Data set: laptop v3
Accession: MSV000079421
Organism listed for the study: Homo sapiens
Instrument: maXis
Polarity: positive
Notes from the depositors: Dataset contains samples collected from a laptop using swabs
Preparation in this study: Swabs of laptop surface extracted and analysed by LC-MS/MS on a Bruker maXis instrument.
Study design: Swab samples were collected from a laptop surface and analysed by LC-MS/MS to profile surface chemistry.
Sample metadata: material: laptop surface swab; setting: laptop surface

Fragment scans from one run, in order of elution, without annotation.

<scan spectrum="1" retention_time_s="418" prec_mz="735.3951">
<MZ>735.395 733.478 733.397 732.489 731.462 617.270 616.448 615.445 597.399 492.346 435.301 433.221 419.236 347.172 309.124 284.118 276.210 241.143 239.092 237.067 177.052 141.057</MZ>
<I>100 5 3 3 5 3 8 16 4 3 3 3 7 3 3 3 3 3 3 4 3 3</I>
</scan>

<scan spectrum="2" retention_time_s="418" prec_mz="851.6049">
<MZ>851.604 849.529 848.561 847.531 653.420 551.352 516.278 513.792 507.330 430.845 425.299 398.227 335.201 300.152 276.167 246.053 235.205 229.082 205.129 185.074 183.064 125.121</MZ>
<I>100 7 4 4 3 2 2 2 3 2 3 2 2 2 3 2 2 2 2 2 2 3</I>
</scan>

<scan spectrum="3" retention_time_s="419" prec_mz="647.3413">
<MZ>647.339 645.432 553.324 528.376 527.394 497.299 347.261 307.154 291.191 287.157 280.167 267.207 220.159 207.076 205.192 203.058 193.088 145.110 142.938 131.084 123.124 98.070</MZ>
<I>100 11 8 11 47 9 9 8 8 12 9 9 8 9 9 9 9 9 12 11 8 9</I>
</scan>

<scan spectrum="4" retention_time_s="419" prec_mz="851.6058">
<MZ>851.604 849.571 848.513 785.554 779.408 651.428 591.377 549.266 482.243 481.274 425.245 421.215 399.231 394.229 375.212 351.179 313.266 291.163 227.126 199.141 191.108 81.901</MZ>
<I>100 2 2 3 2 2 2 2 2 2 2 2 2 2 2 2 2 2 2 2 3 2</I>
</scan>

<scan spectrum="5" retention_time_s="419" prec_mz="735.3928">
<MZ>735.395 733.499 733.482 732.489 731.385 634.511 617.440 616.438 615.445 483.187 421.207 417.229 411.155 407.276 333.199 325.208 303.157 292.172 262.253 225.078 213.986 163.039</MZ>
<I>100 10 14 4 6 4 4 7 26 4 4 5 4 4 4 4 4 4 4 4 6 4</I>
</scan>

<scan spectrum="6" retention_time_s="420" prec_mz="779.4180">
<MZ>779.421 777.532 758.487 716.464 694.444 659.526 659.474 563.969 527.398 512.940 491.334 485.282 456.811 347.237 283.026 254.033 231.151 209.111 193.115 154.076 121.103 56.023</MZ>
<I>100 24 7 6 6 6 21 6 7 6 7 7 6 6 7 6 7 7 6 6 6 6</I>
</scan>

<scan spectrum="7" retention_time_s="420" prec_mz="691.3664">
<MZ>691.366 689.460 688.442 661.495 573.428 572.408 571.417 536.336 527.392 504.325 365.125 337.379 333.213 298.185 261.143 239.093 225.108 208.785 173.145 167.150 159.115 107.088</MZ>
<I>100 13 6 5 6 16 17 5 9 5 7 5 5 5 5 6 6 5 5 5 6 5</I>
</scan>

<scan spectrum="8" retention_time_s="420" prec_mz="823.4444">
<MZ>821.562 820.527 787.065 705.497 703.487 643.469 567.350 494.300 477.337 465.303 407.277 391.226 341.170 263.165 261.143 195.099 189.123 151.075 147.081 111.088 108.089 99.043</MZ>
<I>100 83 47 45 80 50 47 47 46 52 47 58 64 46 53 46 50 49 45 50 48 47</I>
</scan>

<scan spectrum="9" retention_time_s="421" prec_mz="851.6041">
<MZ>851.603 849.572 849.524 848.522 847.488 839.418 831.529 621.414 604.401 582.842 465.294 445.295 381.217 342.161 320.198 255.206 213.125 184.071 176.079 165.064 143.078 133.061</MZ>
<I>100 4 4 3 2 2 2 2 2 2 2 2 2 3 2 2 2 2 2 2 3 2</I>
</scan>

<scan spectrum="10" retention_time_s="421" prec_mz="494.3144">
<MZ>494.312 492.337 491.337 423.302 417.269 388.245 313.265 287.152 258.127 249.156 233.110 232.255 225.215 217.159 207.771 205.128 183.064 169.050 162.976 147.107 111.048 75.064</MZ>
<I>100 15 31 16 15 14 24 13 20 12 13 12 12 13 14 13 18 12 13 14 13 12</I>
</scan>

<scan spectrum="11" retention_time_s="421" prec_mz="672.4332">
<MZ>672.433 670.430 669.436 646.401 621.340 601.423 563.354 482.327 481.319 445.306 417.202 390.863 365.137 349.208 317.171 313.276 313.204 313.076 268.947 267.202 267.158 218.142</MZ>
<I>100 26 12 6 7 5 5 8 6 5 5 6 7 8 5 7 8 6 5 6 8 5</I>
</scan>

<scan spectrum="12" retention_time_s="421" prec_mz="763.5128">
<MZ>763.516 761.536 761.486 761.450 759.518 561.378 491.280 463.314 429.264 423.317 417.214 380.204 366.143 283.247 277.139 236.123 192.104 164.935 158.115 153.088 117.071 113.993</MZ>
<I>100 19 36 18 13 11 19 11 18 11 14 11 15 11 11 12 12 11 11 11 11 11</I>
</scan>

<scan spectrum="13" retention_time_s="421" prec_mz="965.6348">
<MZ>965.644 963.605 962.637 962.596 961.553 932.936 673.325 547.337 527.620 522.338 496.324 495.328 483.308 482.308 434.723 288.992 287.230 287.159 217.118 194.177 142.093 105.069</MZ>
<I>100 27 30 44 20 20 22 21 22 24 24 30 24 20 25 20 22 22 23 23 24 20</I>
</scan>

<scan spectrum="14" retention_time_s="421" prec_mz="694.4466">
<MZ>694.447 692.460 692.374 691.463 691.425 691.362 690.436 674.455 604.421 537.371 513.389 503.310 465.328 442.281 401.229 376.294 299.122 267.157 249.112 171.870 126.098 122.103</MZ>
<I>100 65 54 79 81 62 25 30 24 25 24 26 24 23 37 25 25 26 24 25 25 25</I>
</scan>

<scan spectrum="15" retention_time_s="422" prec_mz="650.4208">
<MZ>650.420 648.445 647.782 647.422 642.862 479.273 433.307 382.188 337.225 337.103 309.184 307.116 261.104 237.160 237.115 211.098 210.120 199.158 196.066 171.107 140.062 51.954</MZ>
<I>100 7 4 11 4 3 4 3 5 7 4 4 4 3 4 8 3 4 3 4 3 3</I>
</scan>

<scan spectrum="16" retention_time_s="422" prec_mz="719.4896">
<MZ>719.493 717.481 716.517 715.854 650.941 650.443 575.401 549.358 517.309 505.798 463.242 418.217 313.282 303.838 292.158 261.184 157.107 135.086 133.971 117.073 113.099 95.051</MZ>
<I>100 12 7 6 8 8 6 6 9 6 12 7 9 7 7 7 6 6 6 7 6 7</I>
</scan>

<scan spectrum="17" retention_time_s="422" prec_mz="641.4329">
<MZ>641.432 639.441 639.427 639.403 638.451 638.421 627.417 606.418 575.367 465.354 453.344 438.335 409.329 343.701 324.300 319.231 317.170 313.202 275.199 231.126 203.086 119.084</MZ>
<I>100 18 19 18 27 9 9 7 12 7 8 7 7 8 9 7 9 10 8 10 8 8</I>
</scan>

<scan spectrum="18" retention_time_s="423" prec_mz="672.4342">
<MZ>672.433 670.432 669.432 641.441 637.469 636.435 624.189 531.891 486.229 479.308 427.221 401.255 399.246 391.286 347.258 263.122 239.191 217.156 181.112 167.099 131.086 91.053</MZ>
<I>100 39 92 42 38 31 31 32 31 36 42 33 31 35 37 33 32 37 31 31 30 34</I>
</scan>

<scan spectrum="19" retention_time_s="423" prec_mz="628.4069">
<MZ>628.408 626.396 626.319 625.447 625.397 439.347 427.354 361.273 347.260 333.238 333.157 276.249 257.154 215.145 210.111 175.136 173.118 171.099 155.080 127.079 123.115 99.872</MZ>
<I>100 4 7 10 4 4 4 5 5 4 4 4 4 4 4 6 4 4 6 4 4 4</I>
</scan>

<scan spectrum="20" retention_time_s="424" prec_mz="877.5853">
<MZ>877.584 875.580 874.569 873.643 873.559 635.363 607.344 595.301 517.358 465.243 389.163 337.205 310.131 266.199 251.087 223.086 217.118 211.084 165.092 149.094 147.112 129.989</MZ>
<I>100 19 6 7 5 5 6 7 6 9 5 5 5 6 5 5 10 8 5 7 5 5</I>
</scan>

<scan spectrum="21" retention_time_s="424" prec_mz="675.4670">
<MZ>675.458 673.455 673.443 672.442 520.384 491.340 487.146 419.224 401.229 365.141 347.168 325.157 261.152 193.123 193.084 153.098 139.082 137.098 133.125 133.098 109.100 59.034</MZ>
<I>100 16 21 16 10 9 9 9 11 10 8 8 12 14 8 8 8 8 10 8 8 8</I>
</scan>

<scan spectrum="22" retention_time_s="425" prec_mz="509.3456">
<MZ>509.345 507.358 469.365 468.345 465.311 410.135 313.270 264.243 261.095 255.203 253.106 233.114 227.131 197.080 187.982 184.068 174.122 165.085 121.103 109.108 101.060 100.994</MZ>
<I>100 20 10 12 13 10 30 10 10 10 9 10 10 11 9 13 11 10 11 10 12 12</I>
</scan>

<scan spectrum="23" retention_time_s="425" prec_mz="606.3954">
<MZ>606.395 604.429 604.225 603.436 591.378 493.911 447.304 411.360 387.169 315.226 305.170 293.173 279.169 267.114 265.962 262.820 261.105 239.127 211.094 171.099 168.111 161.093</MZ>
<I>100 7 3 10 3 4 4 3 3 4 4 4 3 5 4 3 5 3 5 3 3 3</I>
</scan>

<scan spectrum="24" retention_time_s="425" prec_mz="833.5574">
<MZ>833.559 831.547 831.457 830.605 830.553 830.514 692.476 507.275 503.240 495.359 491.316 481.344 435.309 323.120 277.166 204.145 184.073 177.089 163.151 153.085 123.115 99.045</MZ>
<I>100 10 4 4 4 4 6 4 4 5 5 4 5 4 4 5 5 5 4 6 4 4</I>
</scan>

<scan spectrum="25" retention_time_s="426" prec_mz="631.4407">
<MZ>631.437 629.410 628.902 628.413 575.345 505.335 423.314 408.289 389.256 375.198 339.226 333.172 323.202 317.177 289.137 273.174 239.016 183.071 161.098 155.105 147.119 105.067</MZ>
<I>100 34 17 19 9 10 8 8 8 13 8 13 8 12 12 9 9 8 14 8 8 8</I>
</scan>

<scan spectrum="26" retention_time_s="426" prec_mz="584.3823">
<MZ>584.383 582.474 582.408 581.403 576.625 565.429 565.022 517.304 511.306 507.379 425.345 421.248 380.345 317.182 301.190 289.173 262.256 254.261 187.143 147.119 143.107 131.084</MZ>
<I>100 3 4 5 3 3 4 4 3 3 4 5 3 4 3 3 3 3 3 3 3 3</I>
</scan>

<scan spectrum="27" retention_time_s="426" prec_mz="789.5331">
<MZ>789.531 787.556 787.493 787.049 786.550 786.050 785.550 759.731 535.328 535.254 507.266 493.257 465.294 463.255 449.201 346.246 307.144 249.112 232.116 167.161 125.058 121.081</MZ>
<I>100 18 5 6 8 18 14 4 5 5 4 4 6 4 4 4 4 4 4 4 5 4</I>
</scan>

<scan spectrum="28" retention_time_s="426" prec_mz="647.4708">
<MZ>647.470 645.756 645.430 464.711 404.249 403.201 368.227 363.287 345.223 334.161 333.206 319.193 295.106 252.883 249.103 229.156 175.149 155.975 141.076 131.086 120.987 97.101</MZ>
<I>100 6 16 7 7 6 6 6 6 6 9 7 7 6 9 6 6 8 6 7 6 6</I>
</scan>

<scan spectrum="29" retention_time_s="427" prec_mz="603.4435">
<MZ>603.443 601.422 601.381 600.702 588.647 535.338 506.524 505.330 476.255 427.224 317.194 309.158 292.155 228.142 225.160 219.145 171.114 149.099 147.122 125.060 109.100 101.867</MZ>
<I>100 4 5 3 3 3 3 7 3 3 3 3 5 3 3 3 3 3 3 4 3 3</I>
</scan>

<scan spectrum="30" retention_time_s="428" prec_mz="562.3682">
<MZ>562.368 560.418 559.420 559.131 478.165 449.293 415.318 392.253 370.711 359.220 351.300 283.251 263.155 261.164 261.146 203.141 151.077 145.062 125.069 123.040 121.026 93.070</MZ>
<I>100 16 20 3 2 2 2 2 2 2 2 2 2 2 3 2 3 2 2 2 2 2</I>
</scan>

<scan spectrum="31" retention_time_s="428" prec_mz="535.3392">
<MZ>535.341 533.382 530.347 477.274 476.279 475.319 473.359 468.341 249.116 229.030 217.822 164.013 163.116 143.088 129.991 128.964 127.036 111.084 109.044 107.076 95.091 64.905</MZ>
<I>100 40 14 14 16 31 25 22 15 13 17 15 14 14 14 15 13 16 16 14 18 14</I>
</scan>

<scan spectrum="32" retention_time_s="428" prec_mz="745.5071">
<MZ>745.508 743.462 540.363 519.359 479.270 463.245 447.260 425.232 422.187 412.345 401.236 401.148 365.192 345.203 320.242 305.224 219.136 137.082 135.115 133.100 132.067 107.092</MZ>
<I>100 7 6 5 5 8 6 6 5 5 7 5 8 5 6 5 5 5 6 6 6 5</I>
</scan>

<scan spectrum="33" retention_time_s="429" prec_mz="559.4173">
<MZ>559.416 557.384 529.258 528.887 519.269 400.690 341.298 331.180 327.287 313.280 307.120 302.214 301.255 301.212 266.806 255.159 229.114 217.130 197.137 175.110 165.105 145.105</MZ>
<I>100 4 2 3 4 2 3 2 2 3 2 5 3 16 2 3 2 3 2 3 3 2</I>
</scan>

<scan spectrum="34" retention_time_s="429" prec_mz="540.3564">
<MZ>540.354 538.381 538.325 537.371 525.374 519.339 438.431 405.385 383.189 347.161 313.271 283.256 278.190 243.197 231.069 225.114 223.140 184.085 167.099 163.070 155.082 97.070</MZ>
<I>100 8 8 8 4 3 3 3 3 3 8 3 4 3 4 5 3 4 3 4 4 3</I>
</scan>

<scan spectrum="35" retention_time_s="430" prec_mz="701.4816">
<MZ>701.473 699.466 698.494 641.431 638.439 561.379 427.248 402.232 377.174 361.236 337.094 317.173 293.192 264.163 259.122 249.153 235.018 233.078 206.093 201.164 171.099 59.076</MZ>
<I>100 23 9 10 10 9 9 11 11 13 13 15 9 9 9 10 11 9 9 8 8 8</I>
</scan>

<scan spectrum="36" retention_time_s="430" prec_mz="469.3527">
<MZ>469.347 467.354 467.323 466.809 456.202 429.016 401.297 329.272 320.227 239.241 224.142 213.106 199.144 199.102 191.184 159.120 152.149 147.111 107.082 105.067 93.072 92.071</MZ>
<I>100 33 73 50 38 31 34 32 32 46 33 70 34 31 35 36 31 37 40 33 35 39</I>
</scan>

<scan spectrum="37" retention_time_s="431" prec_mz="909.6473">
<MZ>909.647 907.577 906.604 906.548 905.610 891.579 663.419 557.345 536.333 535.358 531.319 510.353 509.352 495.366 491.342 443.307 441.229 237.154 215.136 213.107 169.085 133.063</MZ>
<I>100 7 2 2 2 2 2 2 2 2 2 2 4 2 2 2 3 2 2 2 2 3</I>
</scan>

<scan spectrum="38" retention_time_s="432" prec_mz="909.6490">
<MZ>909.647 907.606 906.608 737.507 547.377 535.372 506.349 481.333 389.255 387.247 353.212 349.253 339.174 309.169 301.209 293.182 267.162 233.081 232.131 165.092 106.037 63.992</MZ>
<I>100 2 3 1 2 1 1 2 2 2 1 2 1 1 1 1 1 1 1 1 1 1</I>
</scan>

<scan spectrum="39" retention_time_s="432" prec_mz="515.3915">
<MZ>515.389 513.471 513.360 495.406 467.863 371.253 356.222 338.080 319.243 297.052 269.238 245.135 240.251 239.244 229.102 196.100 166.088 159.080 152.078 135.115 125.096 105.079</MZ>
<I>100 5 9 5 6 6 5 8 6 6 6 6 8 6 6 5 7 7 5 6 7 5</I>
</scan>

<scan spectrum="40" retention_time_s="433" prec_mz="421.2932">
<MZ>421.293 419.306 392.269 323.811 321.139 297.759 271.279 259.196 221.063 219.204 209.193 203.143 199.105 185.780 185.130 171.120 149.131 148.163 143.057 142.986 135.113 122.979</MZ>
<I>100 8 9 12 8 10 8 8 11 8 9 9 8 8 12 10 8 12 9 9 9 8</I>
</scan>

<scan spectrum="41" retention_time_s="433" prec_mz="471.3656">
<MZ>471.365 469.362 407.319 395.355 350.656 345.263 337.233 333.802 329.229 243.210 201.161 188.124 167.070 163.065 151.158 142.941 136.180 135.120 127.036 117.065 107.084 105.071</MZ>
<I>100 4 4 4 5 4 4 4 5 5 4 4 4 4 4 5 4 5 5 4 4 4</I>
</scan>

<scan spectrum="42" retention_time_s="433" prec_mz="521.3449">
<MZ>521.344 519.356 519.309 519.257 518.344 314.280 313.272 293.176 267.119 240.267 236.212 217.154 213.161 212.089 211.095 211.053 209.079 203.101 199.150 172.108 133.104 126.103</MZ>
<I>100 18 11 14 11 14 38 9 25 10 9 9 9 14 69 13 37 8 8 7 7 8</I>
</scan>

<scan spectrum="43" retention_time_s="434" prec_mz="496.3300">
<MZ>496.330 494.456 494.336 493.361 483.374 481.357 445.139 321.318 313.272 280.180 262.914 245.136 232.219 201.150 195.124 171.100 157.090 135.134 127.079 110.101 95.083 74.003</MZ>
<I>100 7 9 8 9 8 7 7 29 8 7 8 7 10 8 16 11 7 7 7 12 7</I>
</scan>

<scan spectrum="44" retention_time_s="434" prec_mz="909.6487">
<MZ>909.648 907.620 907.577 907.551 906.622 905.616 701.432 549.378 525.354 523.358 510.346 509.330 507.366 467.333 421.296 384.221 383.320 381.307 349.202 312.177 211.096 123.050</MZ>
<I>100 10 5 4 4 4 4 4 4 4 5 10 7 4 5 3 4 3 5 4 4 4</I>
</scan>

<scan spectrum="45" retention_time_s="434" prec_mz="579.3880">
<MZ>579.389 577.519 577.449 577.402 576.403 521.347 454.324 324.144 323.179 323.145 313.289 277.156 268.179 268.124 267.120 211.058 209.118 205.243 189.095 169.090 163.156 55.999</MZ>
<I>100 5 7 31 8 5 5 5 6 13 5 5 7 7 21 5 5 5 5 5 5 5</I>
</scan>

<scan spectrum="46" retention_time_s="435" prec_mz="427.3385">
<MZ>427.339 422.759 384.372 381.155 320.306 308.267 283.200 262.249 225.224 217.159 186.100 174.130 155.112 155.085 147.117 133.982 133.094 119.089 117.071 107.090 95.049 62.061</MZ>
<I>100 4 5 5 5 5 5 5 5 5 5 5 5 5 6 5 4 4 5 5 5 6</I>
</scan>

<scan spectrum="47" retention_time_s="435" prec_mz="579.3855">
<MZ>579.386 577.403 516.793 407.309 350.313 333.213 323.150 314.272 308.107 295.140 268.127 267.118 265.102 255.120 249.127 245.161 223.137 209.138 191.180 175.115 147.117 109.106</MZ>
<I>100 13 3 3 4 3 7 4 4 3 5 12 6 3 4 4 4 3 4 4 4 3</I>
</scan>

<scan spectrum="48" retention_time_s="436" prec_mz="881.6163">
<MZ>881.619 879.561 878.647 878.579 545.345 524.366 523.354 521.339 493.327 480.419 405.300 384.329 383.313 381.187 367.218 311.885 289.175 223.087 211.094 173.100 168.090 111.044</MZ>
<I>100 6 3 4 4 5 8 6 3 3 3 5 9 4 3 3 3 3 3 3 3 3</I>
</scan>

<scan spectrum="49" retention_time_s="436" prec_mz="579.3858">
<MZ>579.386 577.404 577.364 576.385 574.505 545.345 330.232 324.143 323.146 313.283 308.166 304.147 277.139 277.106 240.238 215.253 204.102 184.103 184.074 149.091 147.124 126.063</MZ>
<I>100 17 16 6 5 11 6 6 8 11 7 5 6 5 6 6 7 6 6 6 6 6</I>
</scan>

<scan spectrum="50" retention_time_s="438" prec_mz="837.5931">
<MZ>837.594 835.549 835.406 834.529 771.490 663.456 545.526 525.395 524.358 523.363 521.348 521.274 439.333 376.183 337.202 335.178 236.093 233.078 192.969 192.886 184.077 177.085</MZ>
<I>100 3 2 1 2 2 1 2 2 4 3 2 2 1 1 2 1 1 1 2 1 1</I>
</scan>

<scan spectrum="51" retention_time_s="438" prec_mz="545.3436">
<MZ>545.347 543.440 543.372 427.324 396.340 339.343 336.271 313.274 297.197 290.105 289.102 287.170 270.143 267.122 245.142 234.082 233.075 216.072 211.090 176.048 137.017 95.057</MZ>
<I>100 24 9 9 7 7 7 10 7 7 20 7 7 12 7 8 60 9 10 7 8 9</I>
</scan>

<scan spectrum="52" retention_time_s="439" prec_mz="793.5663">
<MZ>793.566 791.935 791.539 791.518 791.452 791.201 790.513 776.143 621.388 549.398 535.264 523.402 459.007 453.452 421.208 306.174 283.111 280.251 184.071 137.131 135.085 134.898</MZ>
<I>100 1 2 2 1 1 1 1 1 1 1 1 1 1 1 1 1 1 1 1 1 1</I>
</scan>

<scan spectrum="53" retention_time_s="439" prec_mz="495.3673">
<MZ>495.361 493.356 492.334 423.298 395.375 382.290 381.285 379.260 314.287 308.233 299.244 293.210 275.101 239.127 229.756 205.201 183.123 175.147 147.079 135.099 135.076 105.063</MZ>
<I>100 31 10 11 13 23 35 9 10 15 10 9 9 11 9 9 10 12 10 10 14 10</I>
</scan>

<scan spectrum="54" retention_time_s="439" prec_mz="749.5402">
<MZ>749.540 747.497 746.518 746.461 745.460 692.419 545.341 506.339 505.335 419.313 419.238 417.284 405.298 405.266 373.254 365.166 353.227 329.219 251.119 233.069 159.123 65.041</MZ>
<I>100 2 1 1 1 1 1 1 2 1 1 1 1 1 1 1 1 1 1 1 1 1</I>
</scan>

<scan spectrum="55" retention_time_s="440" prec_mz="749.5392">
<MZ>749.539 747.518 747.479 746.509 706.485 583.380 551.641 549.365 545.335 505.336 475.343 463.358 451.252 447.277 438.677 419.234 413.242 329.228 267.125 263.139 251.113 183.093</MZ>
<I>100 1 1 1 1 1 1 1 1 1 1 1 1 1 1 1 1 1 1 1 1 1</I>
</scan>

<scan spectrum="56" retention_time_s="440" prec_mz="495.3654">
<MZ>495.363 493.355 492.348 492.338 464.977 439.335 423.297 395.477 382.284 381.276 313.269 265.237 253.254 239.020 225.111 218.151 182.088 159.967 158.980 145.120 137.105 134.104</MZ>
<I>100 3 4 3 3 3 5 3 3 8 7 3 3 3 3 3 3 2 3 3 3 3</I>
</scan>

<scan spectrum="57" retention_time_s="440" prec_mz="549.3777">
<MZ>549.374 547.355 493.439 485.254 459.305 413.276 412.382 349.283 339.282 313.119 294.222 287.143 265.098 263.078 256.087 215.090 212.099 209.111 203.174 143.865 125.098 123.078</MZ>
<I>100 51 7 7 7 8 6 8 11 7 6 7 10 7 7 13 7 6 7 8 7 7</I>
</scan>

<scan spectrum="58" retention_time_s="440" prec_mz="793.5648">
<MZ>793.562 791.528 790.536 789.678 775.510 722.458 679.439 535.283 528.303 473.260 450.328 449.322 435.285 396.172 383.215 365.127 311.147 303.139 245.155 187.048 164.146 156.998</MZ>
<I>100 18 11 8 9 7 7 8 6 8 9 27 8 7 7 8 6 6 7 6 6 6</I>
</scan>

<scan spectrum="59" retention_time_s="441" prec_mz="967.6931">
<MZ>967.689 965.685 965.663 965.641 964.711 677.445 547.368 545.321 538.326 513.356 505.357 497.372 496.364 495.365 495.186 493.353 492.333 491.337 424.278 263.297 226.949 102.899</MZ>
<I>100 4 4 4 3 3 4 4 3 3 4 7 19 64 3 4 4 6 3 3 3 3</I>
</scan>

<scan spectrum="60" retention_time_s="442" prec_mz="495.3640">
<MZ>493.347 492.331 485.463 467.332 428.232 390.302 388.254 381.276 319.300 314.273 299.257 259.920 226.946 217.145 189.083 161.164 147.120 145.100 135.043 121.070 119.102 118.069</MZ>
<I>77 75 66 66 78 80 65 92 86 74 97 95 74 71 77 82 100 71 83 80 68 71</I>
</scan>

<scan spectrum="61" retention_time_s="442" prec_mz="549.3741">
<MZ>549.375 547.362 546.995 546.863 533.388 490.290 474.355 453.015 397.263 365.747 359.733 340.298 305.142 301.083 289.016 267.118 249.113 248.918 211.099 184.895 181.094 117.955</MZ>
<I>100 26 6 6 6 5 6 6 5 6 7 5 5 5 5 9 5 5 10 6 6 6</I>
</scan>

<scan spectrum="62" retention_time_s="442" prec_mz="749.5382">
<MZ>749.538 747.494 746.520 746.483 686.431 672.728 631.490 514.324 495.270 494.239 489.199 488.289 485.393 449.325 449.286 401.296 293.155 281.138 263.172 235.137 111.084 80.101</MZ>
<I>100 7 4 6 5 4 3 3 4 4 4 3 3 8 4 4 4 4 4 4 4 4</I>
</scan>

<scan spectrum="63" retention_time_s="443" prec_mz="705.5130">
<MZ>705.513 703.520 703.451 702.473 702.424 688.792 687.483 645.421 623.258 573.268 550.377 547.398 528.600 507.367 495.382 461.259 449.205 417.281 373.266 365.116 95.084 95.051</MZ>
<I>100 2 3 1 1 1 1 1 2 1 1 1 1 1 1 2 1 2 1 1 1 1</I>
</scan>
